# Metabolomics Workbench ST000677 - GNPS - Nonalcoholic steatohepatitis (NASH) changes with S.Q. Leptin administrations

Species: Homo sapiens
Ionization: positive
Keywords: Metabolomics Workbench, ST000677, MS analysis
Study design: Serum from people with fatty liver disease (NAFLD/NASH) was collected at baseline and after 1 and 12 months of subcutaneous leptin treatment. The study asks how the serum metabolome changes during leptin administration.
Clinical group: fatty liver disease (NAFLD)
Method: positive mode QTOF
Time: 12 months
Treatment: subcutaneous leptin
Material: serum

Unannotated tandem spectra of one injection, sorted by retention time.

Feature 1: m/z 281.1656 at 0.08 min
mz,intensity
59.0612,2
98.9773,2
121.0268,4
122.0327,3
123.0320,2
149.0228,56
150.0255,86
151.0279,100
160.9972,2
205.0852,3
206.0872,9
207.0916,22
239.1102,2
281.1651,25

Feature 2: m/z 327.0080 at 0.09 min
mz,intensity
77.0368,11
98.9848,88
152.0613,21
153.0681,17
168.0569,16
174.9915,63
215.0263,47
228.0891,11
229.1019,8
233.0393,19
250.9996,64
251.0367,13
310.1653,8
327.0073,100

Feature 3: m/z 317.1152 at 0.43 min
mz,intensity
120.9663,1
136.9397,100
218.9426,43
234.9169,24
256.9797,1
299.1379,2
317.1146,9

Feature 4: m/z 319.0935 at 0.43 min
mz,intensity
94.9288,2
122.9238,1
136.9398,55
138.9383,100
218.9420,28
220.9057,2
220.9410,51
234.9147,3
236.9149,30
274.9078,3
319.0958,84

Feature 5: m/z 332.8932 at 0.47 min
mz,intensity
136.9400,100
168.9500,1
176.8755,2
188.9305,1
234.9170,93
251.1106,2
315.1930,1
332.8953,34

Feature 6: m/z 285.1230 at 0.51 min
mz,intensity
120.9651,11
170.0943,6
187.1226,5
198.0916,12
199.0860,5
200.0952,7
202.9677,19
215.1182,11
226.0863,8
227.0788,4
228.0874,22
241.0829,5
243.1105,85
285.1191,100

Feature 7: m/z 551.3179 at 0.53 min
mz,intensity
425.1423,1
447.1162,4
453.1661,92
469.1672,3
534.3741,1
542.8843,2
551.3164,100

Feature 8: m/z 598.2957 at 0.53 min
mz,intensity
101.0994,3
145.1230,4
184.1662,6
212.1167,100
336.9127,3
358.9479,7
425.1138,5
426.1373,5
454.1799,5
580.8997,7
580.9268,25
589.8964,4
590.4415,4
592.4083,4

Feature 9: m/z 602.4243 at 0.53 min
mz,intensity
89.0608,31
101.0973,21
133.0838,26
145.1197,38
159.1362,39
177.1104,20
189.1470,22
191.1262,18
203.1612,47
317.1128,18
438.1952,40
585.4171,100
593.9072,35
593.9304,28

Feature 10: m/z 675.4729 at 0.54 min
mz,intensity
133.0845,1
177.1084,1
191.1231,1
203.1639,1
261.1077,1
425.1369,9
437.1914,100
453.1626,4
666.9540,4
673.2538,1
675.4702,68

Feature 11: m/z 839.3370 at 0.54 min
mz,intensity
425.1343,55
451.7246,2
453.1652,100
839.3368,13

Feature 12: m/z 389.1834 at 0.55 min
mz,intensity
69.0382,2
105.0686,25
106.0719,14
107.0763,4
121.0637,5
122.0657,3
123.0666,2
129.0526,2
283.1086,2
345.0294,1
371.1795,3
372.2284,3
372.3071,3
389.1833,100

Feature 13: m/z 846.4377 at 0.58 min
mz,intensity
119.0854,13
135.0802,5
281.1381,11
295.1174,4
397.2012,4
413.8934,2
415.2105,100
430.8660,1
432.2371,60
846.4402,24

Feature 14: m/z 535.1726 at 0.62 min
mz,intensity
437.1898,4
453.1650,100
535.1680,13

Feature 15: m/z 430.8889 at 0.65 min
mz,intensity
105.0703,4
119.0842,5
129.0533,3
133.0647,100
135.0789,3
177.1248,2
279.1227,22
297.1331,96
367.2986,4
395.2959,10
413.1976,9
413.3070,6
414.1997,9
415.2084,18

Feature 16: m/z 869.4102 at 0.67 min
mz,intensity
453.1660,53
454.1701,73
455.1673,100

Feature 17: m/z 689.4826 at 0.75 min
mz,intensity
89.0605,1
133.0833,1
145.1210,1
147.1018,1
159.1378,2
191.1311,2
203.1650,3
205.1407,1
235.1541,1
438.2114,1
453.1792,2
600.4329,1
680.9696,4
689.4877,100

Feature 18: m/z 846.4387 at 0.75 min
mz,intensity
119.0857,11
135.0801,4
281.1380,10
295.1172,3
397.2001,3
413.8921,1
415.2100,100
432.2367,39
846.4388,17

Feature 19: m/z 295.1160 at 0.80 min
mz,intensity
93.0645,4
99.0443,4
105.0678,7
127.0398,4
133.0650,100
151.0747,5
204.1092,4
227.1900,4
249.2187,12
259.1772,5
259.2078,4
277.1105,12
277.2148,22
295.1163,50

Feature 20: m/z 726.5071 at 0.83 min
mz,intensity
89.0609,1
133.0869,1
145.1241,1
159.1384,1
177.1136,1
203.1646,1
312.1571,1
312.2554,1
415.2213,1
437.1922,5
438.1898,1
717.9954,4
724.2153,1
726.5073,100

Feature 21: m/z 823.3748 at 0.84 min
mz,intensity
407.1754,1
408.1853,4
409.1700,29
409.2462,1
416.2124,1
435.7892,1
437.1926,100
438.1991,3
439.2000,3
453.1616,5
454.1636,2
455.1703,6
787.3190,1
823.3768,75

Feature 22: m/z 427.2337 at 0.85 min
mz,intensity
59.0622,19
101.0976,1
103.0769,1
119.0868,1
173.1473,1
174.1559,1
218.1850,1
276.2279,1
391.3122,3
391.3527,2
409.3067,1
409.3315,1
410.3187,13
427.2277,100

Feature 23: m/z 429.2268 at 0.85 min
mz,intensity
83.0506,2
105.0722,2
119.0855,37
133.0999,28
135.0789,6
147.0619,2
149.0958,4
175.0155,4
257.0558,5
313.1205,36
369.1811,47
411.3174,2
411.3435,3
429.2279,100

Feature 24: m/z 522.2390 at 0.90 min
mz,intensity
105.0700,3
119.0499,2
260.9916,3
265.1033,3
337.0245,8
385.1650,6
393.0845,38
449.1464,100
466.1712,2
505.2169,26
505.3617,2
513.3756,2
513.8729,2
522.2410,28

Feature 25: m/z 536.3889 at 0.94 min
mz,intensity
59.0514,4
159.1375,4
223.1676,8
277.2168,5
371.2919,4
399.1786,3
454.1733,10
465.3701,7
483.3694,6
483.3868,7
501.3909,44
519.4034,9
527.8773,16
536.3880,100

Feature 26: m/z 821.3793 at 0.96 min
mz,intensity
159.1376,5
203.1617,2
217.1786,3
407.1804,85
423.1583,4
437.1910,100
453.1672,13
479.2373,14
804.5753,8
821.3808,68

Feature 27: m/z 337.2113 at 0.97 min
mz,intensity
59.0625,41
105.0704,2
119.0842,2
129.0733,1
133.0636,7
144.0913,2
159.1189,3
187.1103,4
277.1790,1
279.0927,4
291.2705,1
319.1988,1
319.2707,2
337.2138,100

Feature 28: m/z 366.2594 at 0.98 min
mz,intensity
88.0755,3
88.1127,100
279.0924,5
366.2646,30

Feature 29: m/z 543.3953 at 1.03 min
mz,intensity
59.0526,4
104.1074,7
115.1108,3
159.1371,5
184.0724,46
185.0750,11
203.1661,4
217.1816,3
230.2435,3
456.2919,5
525.3149,23
526.4003,10
534.8820,20
543.3944,100

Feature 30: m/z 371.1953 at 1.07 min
mz,intensity
59.0628,100
111.0408,2
119.0843,2
129.0537,3
133.0648,3
157.1004,4
175.0142,2
185.1329,5
221.1544,2
268.2623,19
268.9656,3
315.1303,5
353.2115,3
371.1943,86

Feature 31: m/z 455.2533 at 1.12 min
mz,intensity
59.0626,38
159.1364,1
205.1481,1
391.3580,2
401.3419,3
419.3498,3
420.3062,1
437.3378,1
437.3744,2
438.3167,1
438.3413,1
446.8347,5
446.8590,1
455.2515,100

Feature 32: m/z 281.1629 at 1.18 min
mz,intensity
57.0733,5
93.0347,3
123.0340,6
135.0792,7
149.0233,61
150.0258,88
151.0275,100
205.0886,4
206.0878,10
207.0890,20
245.2222,6
263.1896,3
263.2345,6
281.1638,38

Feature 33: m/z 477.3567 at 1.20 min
mz,intensity
59.0523,2
159.1382,3
191.1225,2
203.1611,2
219.1775,2
336.2577,2
417.1614,2
419.1800,3
441.3506,4
447.1921,2
459.3571,2
459.3922,3
468.8425,16
477.3547,100

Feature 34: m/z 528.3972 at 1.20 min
mz,intensity
159.1376,3
279.2317,4
297.2464,4
345.2752,3
349.3099,5
371.2299,3
387.2569,3
429.3754,4
457.3765,4
475.3746,13
493.3852,32
511.3961,45
519.8709,15
528.3909,100

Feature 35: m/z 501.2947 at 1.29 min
mz,intensity
59.0631,18
416.2129,1
419.1728,1
430.3343,1
466.3825,1
499.6969,1
501.2943,100

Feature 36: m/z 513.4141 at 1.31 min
mz,intensity
59.0640,28
281.2451,38
317.2759,13
432.3944,19
442.3787,28
453.1790,14
454.2446,28
460.3874,30
477.3716,14
478.3978,56
495.3904,16
495.4140,21
496.4046,42
513.4180,100

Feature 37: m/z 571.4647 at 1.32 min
mz,intensity
59.0639,13
104.1072,4
156.1355,2
184.0724,25
185.0750,7
186.0729,4
228.2087,2
483.2699,3
512.2462,4
536.3927,5
536.4336,4
553.3491,9
553.4226,3
571.4692,100

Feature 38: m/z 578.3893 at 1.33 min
mz,intensity
104.1074,2
184.0730,12
451.1630,1
502.3279,6
520.3397,100
561.2742,1
578.3928,17

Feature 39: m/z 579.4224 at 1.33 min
mz,intensity
104.1069,2
184.0721,11
185.0769,2
301.1402,16
503.3302,5
519.6850,1
520.3369,15
521.3430,100
562.2842,1
570.9069,2

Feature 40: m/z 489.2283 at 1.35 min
mz,intensity
59.0624,27
119.0868,8
135.0842,2
250.1151,3
282.1411,2
392.3514,3
415.2050,3
416.2150,12
418.3797,2
436.3777,3
471.3598,3
472.2738,20
472.3456,3
489.2250,100

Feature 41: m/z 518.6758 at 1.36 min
mz,intensity
88.1140,74
184.0740,54
281.2437,49
455.1761,77
459.2473,77
465.3114,56
465.3769,35
483.3049,43
483.3346,47
483.3823,47
500.3057,73
500.3835,100
501.3803,37
501.4166,37

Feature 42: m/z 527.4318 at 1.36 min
mz,intensity
59.0636,9
338.2711,7
355.2802,12
385.2727,11
386.2765,100
466.2573,4
467.2733,12
468.2823,24
492.3765,4
492.4059,4
509.2838,68
510.4165,6
525.6290,4
525.6767,5

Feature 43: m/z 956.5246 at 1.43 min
mz,intensity
483.2460,5
518.3217,4
526.3461,2
542.3198,100
956.5261,32

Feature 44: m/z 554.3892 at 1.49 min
mz,intensity
184.0725,34
413.2707,1
478.3273,3
496.3392,100
501.3914,4
519.4022,10
537.4140,7
554.3893,30

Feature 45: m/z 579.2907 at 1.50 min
mz,intensity
184.0721,2
301.1404,100
503.3362,2
519.3150,2
519.3443,2
520.3386,4
521.3414,27
579.2961,26

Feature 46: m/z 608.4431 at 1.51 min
mz,intensity
104.1082,3
277.2127,4
279.2272,5
313.1414,4
521.3521,4
548.3491,3
549.2313,14
555.4409,9
573.4467,28
591.4399,5
591.4606,16
599.9313,9
606.4892,3
608.4456,100

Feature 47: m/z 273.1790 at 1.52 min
mz,intensity
59.0625,4
71.0855,1
99.1183,1
115.0814,1
145.0803,1
157.0962,2
172.0962,3
214.1414,2
238.1939,5
255.1769,2
255.1994,1
256.2238,17
256.2648,11
273.1758,100

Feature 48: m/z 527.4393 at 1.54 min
mz,intensity
59.0624,18
184.0725,1
301.1387,1
469.3037,1
478.3129,2
486.2975,1
491.3128,3
492.3716,3
509.2884,1
509.4062,1
510.3336,1
510.3988,2
525.7803,1
527.4384,100

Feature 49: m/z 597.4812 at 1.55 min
mz,intensity
59.0635,9
184.0714,2
219.1698,1
319.1178,2
319.2216,3
478.3268,1
496.3372,11
535.2999,2
537.3549,4
561.4422,1
562.4727,2
579.5106,2
580.1767,1
597.4763,100

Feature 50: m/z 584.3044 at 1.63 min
mz,intensity
104.1077,2
184.0728,2
371.2979,1
421.2292,5
496.3372,5
497.3443,19
518.3107,2
524.3417,3
525.2390,13
531.4371,5
549.4579,5
567.4391,3
567.4603,2
584.3074,100

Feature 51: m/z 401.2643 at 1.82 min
mz,intensity
59.0646,2
85.0302,2
88.1155,3
267.1802,3
281.1796,15
281.1967,3
341.0930,3
341.1044,1
341.1930,1
341.2152,5
342.2789,2
343.1981,1
384.2961,1
401.2663,100

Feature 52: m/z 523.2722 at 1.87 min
mz,intensity
59.0621,2
86.0976,3
104.1072,23
105.1108,6
124.9994,4
184.0729,100
185.0762,27
258.1107,2
339.2891,2
340.2927,6
446.2736,3
504.3473,3
505.3480,59
521.6918,5

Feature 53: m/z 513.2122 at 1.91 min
mz,intensity
184.0751,1
185.0775,1
186.0771,1
250.9835,1
393.1753,2
432.3936,1
457.1508,100
460.3903,2
478.3953,2
496.4080,3
513.2109,45

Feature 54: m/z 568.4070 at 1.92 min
mz,intensity
104.1068,2
184.0715,20
492.3426,5
508.3622,1
510.3531,100
515.4166,1
533.4515,2
550.4214,1
551.4566,1
568.4055,23

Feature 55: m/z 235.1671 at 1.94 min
mz,intensity
57.0762,2
98.9764,2
123.0418,2
179.1078,17
189.0852,5
190.0818,4
203.0798,3
204.0928,3
205.1018,16
217.1067,3
218.1110,5
219.1167,8
220.1227,58
235.1650,100

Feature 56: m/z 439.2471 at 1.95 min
mz,intensity
107.0851,3
119.0846,2
133.0637,4
135.0811,8
159.1171,2
161.1314,3
199.1115,3
207.1038,8
263.1306,6
319.1935,100
320.1956,4
337.2005,3
379.2214,20
439.2476,90

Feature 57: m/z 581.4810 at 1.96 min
mz,intensity
59.0622,3
104.1058,2
184.0742,13
185.0738,3
301.1404,11
302.1417,12
303.1482,10
461.2961,4
505.3477,8
522.3513,12
523.3592,100
546.4257,3
563.3771,3
581.4811,27

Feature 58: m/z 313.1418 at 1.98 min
mz,intensity
59.0636,3
81.0696,3
91.0552,75
139.1291,5
149.0239,100
170.0547,2
205.0873,37
220.1379,4
235.1544,3
235.1674,4
239.0692,11
268.2615,3
271.1411,3
295.2095,3

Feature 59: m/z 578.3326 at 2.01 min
mz,intensity
88.1133,18
147.1151,2
184.0743,3
279.1567,2
393.0816,3
435.1435,2
435.1769,6
449.1699,3
520.3393,11
520.3671,3
542.4593,3
560.4576,6
560.4868,5
578.3356,100

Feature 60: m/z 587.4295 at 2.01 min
mz,intensity
281.2487,3
282.2505,2
318.2771,4
502.3247,2
516.4423,2
516.4631,2
527.2852,2
528.2369,3
534.4507,5
552.4230,3
552.4728,6
569.4158,8
570.4767,12
587.4229,100

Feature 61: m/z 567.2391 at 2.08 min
mz,intensity
59.0637,13
319.1911,5
466.1842,1
507.3362,8
508.2458,2
509.3912,2
526.2373,5
531.4384,2
532.4368,4
532.4711,1
549.4267,2
549.4501,4
549.4694,4
567.2363,100

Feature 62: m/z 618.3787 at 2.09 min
mz,intensity
88.0765,1
88.1134,27
119.0866,1
531.2711,3
616.4060,1
618.3750,100

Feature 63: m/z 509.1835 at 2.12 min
mz,intensity
104.1079,4
184.0744,2
223.0504,6
279.1082,2
321.0294,4
335.1778,2
378.0902,2
379.0976,2
380.0905,3
397.0529,8
436.1541,2
453.1178,19
492.2180,7
509.1815,100

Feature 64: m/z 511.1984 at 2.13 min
mz,intensity
86.0960,4
104.1067,19
105.1103,6
124.9987,5
184.0727,100
185.0756,28
328.2905,6
434.2727,3
455.1326,32
492.3403,4
493.3456,53
511.1964,69

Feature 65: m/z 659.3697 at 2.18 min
mz,intensity
87.0574,3
128.1188,5
129.1020,33
129.1444,2
171.1587,3
553.2534,3
599.3257,4
599.3752,7
599.4298,4
623.3406,3
627.4067,2
641.3262,2
641.4583,3
659.3684,100

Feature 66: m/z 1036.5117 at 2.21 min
mz,intensity
119.0849,3
263.1279,2
307.1156,2
397.2000,5
411.1765,3
489.2166,1
506.2458,1
506.3592,2
531.2719,100
547.2679,2
548.2985,51
1036.5045,71

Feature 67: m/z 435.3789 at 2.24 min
mz,intensity
59.0625,100
165.0303,12
183.0482,9
229.0001,29
295.1844,8
339.2453,6
353.1763,6
377.1062,6
377.1990,25
389.3244,7
399.3244,11
417.3291,35
417.3636,6
417.3798,8

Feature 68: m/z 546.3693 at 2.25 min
mz,intensity
146.9817,20
341.3040,34
363.2878,2
487.2777,100
544.6260,2

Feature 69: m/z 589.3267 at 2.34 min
mz,intensity
59.0627,11
311.2540,6
531.2738,1
589.3260,100

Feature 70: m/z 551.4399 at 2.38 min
mz,intensity
59.0635,12
119.0831,14
120.0884,5
149.0295,5
184.0746,10
237.1573,9
310.1383,4
414.2007,5
491.2480,7
491.3309,5
515.4224,6
533.3987,8
533.4575,19
534.2891,100

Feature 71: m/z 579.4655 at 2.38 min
mz,intensity
301.1396,100
403.3591,2
543.4821,2
561.4831,11

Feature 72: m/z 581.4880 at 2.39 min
mz,intensity
59.0628,6
301.1395,14
302.1446,14
303.1418,8
303.1575,6
370.3549,5
521.3255,4
545.4706,2
546.4726,8
563.4776,2
563.5297,6
564.4357,3
578.0508,2
581.4825,100

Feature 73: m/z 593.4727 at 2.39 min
mz,intensity
279.2301,3
280.2350,1
390.3514,1
403.3619,2
461.3633,1
533.3550,1
535.3792,1
539.4363,1
540.4490,2
557.4478,5
558.4548,12
575.4612,12
576.4680,9
593.4709,100

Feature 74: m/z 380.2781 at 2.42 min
mz,intensity
102.1280,100
149.0224,8
170.9895,3
185.0078,3
195.1228,6
279.1508,4
321.2093,51
322.2077,5
339.1839,17
345.1885,6
345.3078,6
363.2928,4
363.3256,6
380.2807,15

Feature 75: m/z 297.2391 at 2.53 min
mz,intensity
55.0564,3
122.0324,3
135.1184,4
149.0226,100
149.1332,2
150.0257,88
205.0854,8
206.0871,25
243.2157,2
256.2616,5
261.2226,4
279.2307,24
280.1620,32
297.2416,21

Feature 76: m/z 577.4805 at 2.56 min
mz,intensity
119.0843,3
185.1159,2
279.2308,3
375.3618,3
391.3564,3
405.3710,1
435.3476,3
523.4501,2
531.2770,1
532.2758,14
541.4473,2
541.4719,3
559.4675,31
577.4816,100

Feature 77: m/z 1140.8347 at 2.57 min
mz,intensity
461.2686,1
487.2636,1
487.2849,2
503.3871,1
504.3077,14
546.3519,92
618.4688,1
1140.8347,100

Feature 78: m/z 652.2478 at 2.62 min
mz,intensity
59.0612,6
59.0669,2
184.0688,1
184.0826,2
523.1705,5
570.2243,24
579.2036,19
579.2221,10
579.2368,11
635.2872,100
637.2968,20
652.2563,5

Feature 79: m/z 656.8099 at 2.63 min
mz,intensity
338.0304,2
525.1793,3
526.1802,4
527.1870,7
581.2368,14
582.2421,8
583.2496,34
584.2528,2
637.3035,46
638.3061,4
639.3105,100
640.3156,10
654.3327,7
656.8072,14

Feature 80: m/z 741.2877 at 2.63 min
mz,intensity
102.1262,1
103.0367,1
104.0758,1
600.3164,1
638.3101,1
656.4132,2
659.2834,56
681.1516,1
700.2690,1
738.9198,1
741.2869,100

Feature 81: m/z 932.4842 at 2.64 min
mz,intensity
279.1543,1
525.1771,2
581.2405,12
637.3041,100
654.3312,54
932.4807,20

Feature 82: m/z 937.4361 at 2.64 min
mz,intensity
301.1403,38
659.2852,94
937.4340,100

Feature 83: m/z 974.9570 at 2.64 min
mz,intensity
581.2416,10
582.2554,1
637.3051,100
638.3095,9
639.3019,5
640.3157,3
654.3275,24
655.3391,2
656.7985,1
659.2856,64
660.2917,3
966.4468,6
971.8419,1
974.9557,88

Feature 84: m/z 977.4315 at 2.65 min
mz,intensity
637.3049,1
638.3093,1
659.2851,66
659.7985,1
660.2952,4
977.4315,100

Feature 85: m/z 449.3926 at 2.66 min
mz,intensity
59.0626,38
81.0690,5
289.2188,7
307.2116,7
307.2363,8
389.3497,6
391.2276,8
395.3408,6
403.3540,100
413.3304,19
413.3439,49
414.3134,8
431.3441,85
431.3729,21

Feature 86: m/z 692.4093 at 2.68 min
mz,intensity
119.0840,9
133.0644,3
414.3322,9
541.3212,5
545.2468,14
563.2637,9
632.4235,9
656.4199,15
659.2904,9
660.3013,4
675.3879,100
690.2273,3
690.3015,3
692.4091,89

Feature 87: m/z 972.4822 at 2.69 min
mz,intensity
525.1805,1
581.2413,12
637.3028,100
638.3059,6
654.3298,38
655.3318,2
972.4776,35

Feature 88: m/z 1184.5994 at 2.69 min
mz,intensity
119.0854,2
263.1270,1
307.1175,2
397.1969,5
411.1801,2
531.2719,100
548.2965,14
637.3018,11
654.3297,5
1184.5953,60

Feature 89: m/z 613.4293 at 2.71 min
mz,intensity
279.2299,24
280.2330,23
297.2414,8
298.2484,9
315.2529,10
316.2563,8
392.3605,5
406.3738,12
436.3510,7
560.4745,31
577.4778,4
578.4808,82
596.4936,57
613.4237,100

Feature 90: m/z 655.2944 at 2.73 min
mz,intensity
337.0241,1
393.0846,2
394.0864,1
470.1195,1
525.1785,4
526.1822,8
581.2408,9
582.2438,31
637.3029,6
638.3055,100

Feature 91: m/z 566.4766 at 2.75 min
mz,intensity
184.0721,16
237.1938,6
279.2264,7
495.4088,7
495.4345,7
503.4451,5
510.3515,19
510.3757,11
513.4309,16
521.3287,9
525.1953,11
531.4339,100
549.4073,6
549.4521,82
